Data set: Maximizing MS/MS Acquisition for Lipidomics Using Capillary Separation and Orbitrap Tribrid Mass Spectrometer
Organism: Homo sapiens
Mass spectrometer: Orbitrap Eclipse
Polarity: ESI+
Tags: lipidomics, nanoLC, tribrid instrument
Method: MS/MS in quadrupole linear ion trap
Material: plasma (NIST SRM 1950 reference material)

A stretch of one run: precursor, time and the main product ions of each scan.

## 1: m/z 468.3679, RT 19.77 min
mz,intensity
433.374,37
412.405,47
368.424,707
328.302,150
327.264,45
311.320,141
283.210,57
202.104,135
184.035,149
142.129,33
133.071,53
126.023,999
123.053,39
104.074,91
102.023,53
95.045,55
89.020,83
82.998,56
81.032,53
71.014,34

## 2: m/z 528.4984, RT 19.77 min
mz,intensity
510.431,220
472.193,39
363.008,31
341.345,32
273.039,63
272.138,220
271.101,180
241.171,45
240.220,32
227.223,60
226.111,101
225.274,68
201.132,105
183.988,811
181.007,179
170.131,36
148.919,56
133.034,36
125.083,47
122.966,38
121.014,44
110.952,76
109.078,85
102.114,999
95.048,91
88.020,45
86.054,58
85.072,150
81.088,35
74.054,46
71.030,52
69.070,56

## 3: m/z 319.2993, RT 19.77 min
mz,intensity
301.348,108
301.029,66
283.331,60
277.191,41
263.289,62
249.174,70
235.229,46
207.179,43
193.006,53
189.234,40
165.167,49
163.032,48
160.954,46
160.111,44
151.047,92
148.979,44
147.046,43
137.093,166
135.143,51
123.147,262
121.054,137
113.056,57
111.030,63
109.132,439
107.031,68
99.037,91
97.071,208
95.092,909
84.985,115
82.998,205
81.049,999
71.021,133
68.984,272
66.988,288
56.955,191
54.900,116

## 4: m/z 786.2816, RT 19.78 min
mz,intensity
682.899,39
617.273,30
445.260,30
309.199,42
308.353,96
308.002,49
291.184,43
265.311,38
185.044,113
184.062,999
109.048,37
95.104,36
83.008,33
81.019,91

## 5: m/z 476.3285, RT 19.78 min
mz,intensity
459.311,199
403.228,601
381.335,69
369.130,88
347.215,999
299.022,101
295.096,78
291.152,107
238.985,122
225.054,96
221.094,96
167.044,55
148.989,56

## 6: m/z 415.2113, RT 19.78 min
mz,intensity
202.166,34
120.074,564
119.101,999

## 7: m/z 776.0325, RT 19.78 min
mz,intensity
716.004,665
606.019,460
592.635,134
592.009,194
578.913,710
564.886,161
552.876,205
542.863,708
541.959,112
538.004,107
526.931,261
525.841,115
519.922,237
515.783,232
514.766,565
511.531,101
510.917,999
495.700,121
484.715,101
483.791,275
479.846,92
475.925,170
468.835,703
467.841,81
442.863,103
441.984,266
441.654,88
427.345,84
426.817,439
400.703,172
399.934,126
384.827,580
356.807,231
312.370,192
311.299,126
184.034,196

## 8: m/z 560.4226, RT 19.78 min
mz,intensity
542.296,108
525.284,52
516.289,52
504.680,34
504.233,97
501.283,87
500.429,98
473.253,67
461.312,39
448.254,34
444.311,62
441.471,34
419.316,42
417.414,57
387.428,51
383.211,55
370.159,34
361.422,69
357.799,42
340.988,72
313.244,43
285.294,38
235.129,41
199.092,43
132.932,51
121.130,47
111.037,40
109.049,34
100.084,81
94.995,41
88.019,999
85.082,289
80.950,86
74.017,50
67.054,38
59.893,69

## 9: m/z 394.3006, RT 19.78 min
mz,intensity
366.246,46
338.235,59
310.254,999
309.254,253
268.276,40
254.115,314
253.094,107
202.113,42
195.007,34
150.940,82
149.892,58
148.908,48
123.165,55
95.095,34
89.083,34
84.985,49
71.012,42
57.060,120

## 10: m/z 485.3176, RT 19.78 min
mz,intensity
430.269,999
429.165,161
374.265,563
373.879,39
373.176,259
345.251,58
318.372,34
318.007,48
317.117,31
241.059,32
88.125,56
59.942,109

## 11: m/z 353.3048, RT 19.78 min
mz,intensity
335.382,75
335.057,62
297.165,375
293.196,50
279.272,49
269.241,33
267.118,32
241.050,213
223.067,36
213.260,36
185.153,35
151.075,40
146.957,72
145.156,37
137.136,73
135.149,65
128.967,375
127.150,48
125.151,38
122.970,36
121.145,45
111.093,999
109.111,87
101.030,969
99.943,86
97.126,100
95.123,140
85.055,128
83.044,314
81.003,55
71.026,183
69.061,106
67.029,37
59.036,45
57.036,483
54.969,297

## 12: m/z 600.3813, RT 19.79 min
mz,intensity
459.494,36
403.286,93
347.211,167
142.047,999
88.085,109

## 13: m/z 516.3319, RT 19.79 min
mz,intensity
499.353,45
481.361,33
460.255,256
459.302,69
457.181,56
415.501,48
415.072,39
414.263,33
404.209,268
403.410,75
355.211,43
348.107,85
347.113,40
341.347,34
281.048,40
203.970,55
203.041,40
184.063,38
135.115,41
133.135,39
119.049,286
102.055,999
95.097,34
84.958,107
82.963,50
71.089,33

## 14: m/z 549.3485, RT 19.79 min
mz,intensity
531.456,103
513.498,34
493.270,68
489.503,34
437.071,125
381.127,44
254.065,719
236.048,856
216.070,999
213.993,88
195.987,527
184.008,33
175.998,54
148.005,75
132.965,62

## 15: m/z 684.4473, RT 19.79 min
mz,intensity
667.564,36
624.557,34
621.309,34
569.420,107
533.328,34
475.020,69
429.133,581
419.009,55
400.810,37
385.143,80
358.989,999
355.047,490
344.744,37
341.350,73
341.015,74
340.700,40
298.910,130
284.894,129
239.074,217
224.924,200
223.141,35
221.090,169
184.067,35
166.994,130
149.001,248
132.986,197
128.974,88
123.035,49
119.050,374
111.089,60
102.119,42
90.961,88
89.091,59
73.019,149
71.087,55
68.977,41

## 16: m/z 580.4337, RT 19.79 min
mz,intensity
412.093,30
366.385,124
184.150,999
86.031,31

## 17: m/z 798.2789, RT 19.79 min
mz,intensity
780.448,83
739.706,49
441.424,297
314.017,41
287.193,34
285.354,51
184.078,999
86.011,40

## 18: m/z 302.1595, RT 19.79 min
mz,intensity
284.127,32
213.052,151
202.212,85
190.093,32
184.818,35
163.093,84
162.042,61
141.001,63
138.983,32
137.016,31
124.927,63
123.116,90
112.934,42
105.130,49
102.083,313
99.043,999
81.055,59
56.976,182
54.898,134

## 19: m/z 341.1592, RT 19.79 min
mz,intensity
325.002,441
323.164,72
313.169,76
299.140,45
295.201,35
285.077,103
284.185,45
267.288,50
229.152,53
225.050,48
220.974,35
187.039,37
158.965,47
145.088,48
140.055,129
137.072,73
134.923,41
123.114,150
121.105,35
109.109,144
103.011,47
99.032,798
97.113,151
95.045,290
91.022,999
89.043,42
83.113,164
81.060,186
74.999,43
72.999,909
71.093,494
68.905,171
66.992,235
57.979,67
56.970,867
54.924,160

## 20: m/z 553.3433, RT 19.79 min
mz,intensity
536.346,264
535.372,81
497.296,72
481.322,108
441.169,83
426.813,210
384.946,109
370.009,79
356.899,149
356.199,75
300.945,133
299.205,80
298.017,71
296.084,81
286.795,91
286.264,999
275.064,457
269.021,91
242.089,153
241.255,121
240.936,83
240.186,143
239.816,86
239.094,289
230.946,116
228.968,80
226.993,191
226.028,93
224.861,135
223.966,99
222.901,103
222.099,146
221.110,127
166.968,119
148.996,87
104.052,68

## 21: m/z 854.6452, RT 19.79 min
mz,intensity
654.621,33
370.446,60
369.395,102
354.140,39
222.133,56
183.968,999
124.991,32
86.038,53

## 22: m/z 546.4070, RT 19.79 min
mz,intensity
528.439,107
490.445,31
487.297,235
392.369,76
374.356,76
291.253,33
184.113,214
133.042,37
121.107,34
104.124,234
102.079,77
89.026,39
88.071,999
86.036,35
74.029,41

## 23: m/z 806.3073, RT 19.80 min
mz,intensity
772.309,47
630.186,61
534.036,191
490.092,999
311.244,53
310.296,99
294.300,37
268.267,89
226.195,485
208.199,493
198.237,49
196.082,93
191.134,59
184.004,211
182.128,132
180.169,61
170.172,107
165.122,73
163.136,48
140.109,86
126.033,133
123.081,182
113.066,43
112.057,156
111.141,77
109.147,740
100.137,73
98.043,163
97.092,355
95.076,723
85.115,106
84.073,67
83.063,403
81.053,307
73.969,86
70.071,38

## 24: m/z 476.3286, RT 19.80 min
mz,intensity
460.365,208
459.480,69
421.321,124
404.249,778
403.287,139
382.199,93
370.120,197
369.038,31
365.217,34
355.963,30
348.153,999
347.168,474
312.969,30
300.055,180
299.096,105
296.134,165
295.116,87
292.144,93
291.111,79
239.982,174
239.036,181
226.932,34
226.068,132
225.213,52
224.895,103
222.103,126
221.153,102
167.996,58
167.026,89
150.077,57
149.076,111
90.965,35
72.982,32

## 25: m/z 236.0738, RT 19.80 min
mz,intensity
236.070,999
221.002,35
218.998,640
194.070,21
180.055,239
179.074,116
170.932,19
162.167,21
140.936,409
134.908,20
133.097,29
113.053,24
107.010,37
105.000,60
104.040,91
102.079,67
98.970,26
96.065,85
95.008,303
76.973,51
68.913,25
58.997,42
58.009,106
57.021,282
55.923,58
54.940,23

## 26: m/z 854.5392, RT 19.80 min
mz,intensity
653.538,51
371.294,44
370.119,50
369.279,103
368.421,55
354.013,50
222.217,47
184.012,999
125.006,40
86.073,76

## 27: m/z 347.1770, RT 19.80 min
mz,intensity
291.082,621
235.028,999
95.095,52
57.012,200

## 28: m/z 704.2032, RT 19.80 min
mz,intensity
244.151,50
226.173,999
208.076,559
191.112,62
184.081,54
182.144,267
180.144,31
166.147,38
165.152,95
163.075,47
151.992,35
140.150,39
126.037,52
123.138,182
112.082,143
109.144,659
100.116,37
98.064,105
97.093,107
95.084,618
83.046,267
81.019,238
70.053,30
69.045,52
66.972,121

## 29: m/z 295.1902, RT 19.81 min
mz,intensity
277.135,44
226.998,179
225.096,999
123.121,34
109.117,31
95.109,33
91.086,252
73.090,239
57.042,124

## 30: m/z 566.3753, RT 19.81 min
mz,intensity
549.205,52
548.313,193
531.179,66
512.365,66
510.684,47
510.315,92
507.319,76
503.851,79
493.473,77
479.026,60
454.382,61
437.445,111
427.038,97
425.249,72
398.468,66
393.237,69
366.367,145
295.155,50
254.062,999
236.003,465
215.996,788
213.864,99
195.944,112
194.939,63
183.906,67
176.994,48
147.053,54
133.062,63
109.097,92
104.112,116
103.123,70
102.097,95
97.113,68
94.991,77
89.035,99
84.970,62
